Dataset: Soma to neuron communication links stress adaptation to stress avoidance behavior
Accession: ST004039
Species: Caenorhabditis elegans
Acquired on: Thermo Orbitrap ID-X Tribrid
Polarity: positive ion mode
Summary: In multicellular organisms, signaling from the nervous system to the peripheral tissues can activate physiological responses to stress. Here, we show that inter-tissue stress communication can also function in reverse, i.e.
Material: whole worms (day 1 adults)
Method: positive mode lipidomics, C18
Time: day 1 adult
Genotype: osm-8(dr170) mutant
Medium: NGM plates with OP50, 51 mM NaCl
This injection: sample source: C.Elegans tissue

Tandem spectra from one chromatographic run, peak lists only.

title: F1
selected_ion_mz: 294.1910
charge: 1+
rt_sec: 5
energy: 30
ions:
  69.318: 84
  101.060: 100
  117.402: 86
  147.492: 84

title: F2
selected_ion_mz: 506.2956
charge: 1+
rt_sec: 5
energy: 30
ions:
  83.079: 33
  88.112: 100
  104.867: 37
  123.081: 40
  367.175: 40

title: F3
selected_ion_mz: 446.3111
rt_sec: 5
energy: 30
ions:
  88.112: 100
  92.724: 34
  97.065: 53
  113.478: 35
  133.021: 30

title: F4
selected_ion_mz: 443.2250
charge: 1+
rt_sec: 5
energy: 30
ions:
  111.039: 96
  319.653: 88
  341.924: 89
  406.772: 100

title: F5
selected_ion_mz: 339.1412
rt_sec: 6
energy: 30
ions:
  55.997: 68
  85.877: 49
  123.080: 72
  209.078: 82
  339.138: 100

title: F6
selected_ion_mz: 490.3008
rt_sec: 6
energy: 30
ions:
  88.112: 100
  99.045: 34
  175.199: 38
  290.159: 40

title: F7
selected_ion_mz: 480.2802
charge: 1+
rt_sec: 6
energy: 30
ions:
  62.236: 89
  99.044: 100
  186.525: 90
  274.760: 89

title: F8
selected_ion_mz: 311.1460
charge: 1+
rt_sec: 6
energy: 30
ions:
  71.772: 75
  86.053: 71
  103.808: 80
  109.102: 100

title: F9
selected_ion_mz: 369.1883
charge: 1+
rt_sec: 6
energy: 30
ions:
  55.190: 73
  82.725: 73
  209.845: 68
  369.186: 100

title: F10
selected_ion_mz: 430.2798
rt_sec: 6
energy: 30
ions:
  50.201: 32
  88.112: 100
  124.688: 38

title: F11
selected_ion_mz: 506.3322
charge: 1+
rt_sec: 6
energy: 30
ions:
  88.112: 100
  99.044: 54
  204.901: 33
  267.936: 35
  369.900: 34
  400.959: 35

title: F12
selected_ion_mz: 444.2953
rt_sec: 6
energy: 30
ions:
  54.087: 71
  55.775: 51
  58.035: 61
  88.112: 88
  102.128: 100
  126.326: 63
  227.530: 72
  417.572: 63

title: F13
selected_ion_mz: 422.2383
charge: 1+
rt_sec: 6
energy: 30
ions:
  50.444: 95
  68.903: 86
  131.421: 89
  143.779: 81
  153.460: 91
  159.209: 83
  165.906: 100
  187.571: 93

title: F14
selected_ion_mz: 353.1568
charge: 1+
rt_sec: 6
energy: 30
ions:
  107.035: 57
  123.080: 67
  265.140: 66
  343.244: 62
  353.154: 100

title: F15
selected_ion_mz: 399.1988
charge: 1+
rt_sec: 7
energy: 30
ions:
  52.274: 100
  72.891: 87
  126.411: 100
  126.423: 86
  128.870: 95
  271.536: 84

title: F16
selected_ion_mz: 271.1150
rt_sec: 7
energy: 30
ions:
  56.431: 100
  91.410: 93
  100.524: 79
  105.208: 80
  117.589: 91
  217.325: 74
  271.116: 88

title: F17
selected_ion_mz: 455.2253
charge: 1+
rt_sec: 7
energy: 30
ions:
  59.060: 100
  123.042: 97
  166.820: 88
  203.107: 80
  374.247: 82
  396.314: 84
  405.739: 87

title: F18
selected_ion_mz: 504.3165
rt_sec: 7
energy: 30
ions:
  84.094: 34
  88.112: 100
  128.995: 38
  271.071: 35

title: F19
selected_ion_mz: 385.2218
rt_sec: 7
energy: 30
ions:
  54.995: 45
  59.060: 56
  60.021: 42
  61.087: 39
  87.937: 47
  88.112: 78
  97.065: 74
  109.065: 100
  123.041: 63
  137.058: 47

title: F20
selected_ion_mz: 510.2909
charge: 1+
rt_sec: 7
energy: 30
ions:
  60.107: 88
  82.704: 88
  99.044: 87
  123.079: 100

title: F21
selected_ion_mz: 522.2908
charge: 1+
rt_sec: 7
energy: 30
ions:
  63.174: 70
  88.112: 100
  97.065: 71
  118.218: 61

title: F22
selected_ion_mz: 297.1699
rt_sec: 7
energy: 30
ions:
  81.020: 80
  132.170: 84
  213.891: 100
  293.729: 91

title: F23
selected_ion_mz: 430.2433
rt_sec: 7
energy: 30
ions:
  88.112: 100
  111.001: 32
  161.893: 35
  364.044: 37

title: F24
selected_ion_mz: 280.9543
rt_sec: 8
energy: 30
ions:
  51.076: 14
  104.992: 100
  170.073: 13
  266.067: 14

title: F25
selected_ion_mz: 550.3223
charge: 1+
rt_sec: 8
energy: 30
ions:
  145.114: 95
  158.192: 85
  302.977: 89
  398.980: 100

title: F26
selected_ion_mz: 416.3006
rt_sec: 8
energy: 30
ions:
  51.271: 32
  51.619: 32
  57.299: 30
  58.765: 27
  60.474: 27
  66.271: 30
  87.768: 33
  88.112: 100
  200.764: 31
  253.563: 30
  400.064: 35

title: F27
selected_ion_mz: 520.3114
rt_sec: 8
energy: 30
ions:
  59.952: 36
  88.112: 100
  127.165: 40
  172.937: 42
  304.995: 38

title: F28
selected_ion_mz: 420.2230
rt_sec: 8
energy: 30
ions:
  60.081: 68
  75.022: 91
  99.044: 100
  115.075: 86

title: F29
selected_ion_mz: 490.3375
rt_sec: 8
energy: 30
ions:
  60.392: 40
  88.112: 100
  157.130: 38

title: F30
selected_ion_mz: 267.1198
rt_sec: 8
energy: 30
ions:
  123.080: 99
  169.087: 69
  201.827: 52
  267.122: 100

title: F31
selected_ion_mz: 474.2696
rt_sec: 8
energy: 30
ions:
  51.004: 48
  58.948: 55
  88.112: 100
  110.856: 51
  167.168: 56
  233.207: 43
  427.458: 49

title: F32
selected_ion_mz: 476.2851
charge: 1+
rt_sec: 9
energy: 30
ions:
  59.748: 100
  99.752: 92
  101.096: 80

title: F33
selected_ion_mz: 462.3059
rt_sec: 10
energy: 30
ions:
  88.112: 100
  109.100: 41
  198.708: 35

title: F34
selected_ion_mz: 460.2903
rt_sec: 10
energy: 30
ions:
  54.039: 37
  88.112: 100
  102.128: 51
  115.075: 43
  312.179: 43
  323.035: 42

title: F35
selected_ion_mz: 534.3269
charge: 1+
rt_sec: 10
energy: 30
ions:
  88.112: 91
  97.065: 100
  143.754: 68

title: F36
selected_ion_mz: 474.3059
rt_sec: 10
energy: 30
ions:
  60.293: 38
  81.589: 40
  88.112: 100
  99.044: 38
  102.710: 45
  152.267: 45
  225.559: 51

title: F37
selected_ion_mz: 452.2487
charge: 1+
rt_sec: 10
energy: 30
ions:
  88.112: 82
  99.044: 100
  113.070: 82
  128.925: 71
  262.282: 86
  310.963: 71

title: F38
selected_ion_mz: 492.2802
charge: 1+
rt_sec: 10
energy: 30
ions:
  97.065: 92
  99.043: 100
  139.908: 78
  266.856: 88
  299.339: 74
  303.868: 78
  341.288: 75

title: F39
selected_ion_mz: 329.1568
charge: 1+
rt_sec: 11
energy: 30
ions:
  290.042: 67
  329.157: 100

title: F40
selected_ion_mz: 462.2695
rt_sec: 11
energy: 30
ions:
  56.994: 29
  59.060: 33
  72.922: 34
  74.952: 27
  88.112: 100
  97.065: 32
  102.128: 42
  115.075: 40
  305.971: 32

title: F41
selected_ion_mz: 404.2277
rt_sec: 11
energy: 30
ions:
  88.112: 100
  97.064: 36
  99.044: 54
  102.128: 47
  113.060: 56
  207.173: 34
  377.422: 37

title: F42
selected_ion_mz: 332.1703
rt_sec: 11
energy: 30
ions:
  57.199: 54
  155.181: 53
  169.085: 100
  185.205: 53

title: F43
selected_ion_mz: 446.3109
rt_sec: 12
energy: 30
ions:
  71.247: 29
  88.112: 100
  89.624: 30
  101.660: 31
  102.128: 33
  105.507: 28
  115.613: 29
  135.235: 28
  139.020: 34
  188.261: 30

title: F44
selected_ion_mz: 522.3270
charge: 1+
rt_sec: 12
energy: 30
ions:
  88.112: 100
  99.043: 60
  109.102: 58
  186.819: 63
  212.892: 61

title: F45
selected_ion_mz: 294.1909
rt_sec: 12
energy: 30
ions:
  56.969: 81
  71.958: 79
  118.998: 89
  167.984: 100

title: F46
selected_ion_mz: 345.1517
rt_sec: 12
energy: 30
ions:
  58.151: 100
  123.042: 91
  141.980: 86
  173.251: 84
  189.746: 82
  221.657: 89
  230.438: 96
  308.661: 85
  330.673: 79

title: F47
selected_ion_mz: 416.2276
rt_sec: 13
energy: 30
ions:
  87.024: 23
  88.112: 100
  99.044: 22
  351.000: 29

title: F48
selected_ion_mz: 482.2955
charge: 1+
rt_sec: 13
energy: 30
ions:
  56.462: 66
  65.149: 70
  77.980: 67
  88.113: 59
  100.547: 67
  133.086: 100

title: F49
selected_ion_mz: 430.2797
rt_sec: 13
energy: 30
ions:
  53.232: 28
  84.305: 30
  88.112: 100
  102.309: 29
  179.125: 29
  226.655: 30

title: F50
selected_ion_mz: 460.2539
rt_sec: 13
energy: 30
ions:
  88.112: 100
  135.291: 45
  216.519: 48
  444.653: 49
  454.078: 45

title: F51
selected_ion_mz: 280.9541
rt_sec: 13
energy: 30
ions:
  51.936: 13
  70.964: 10
  104.992: 100
  121.101: 12
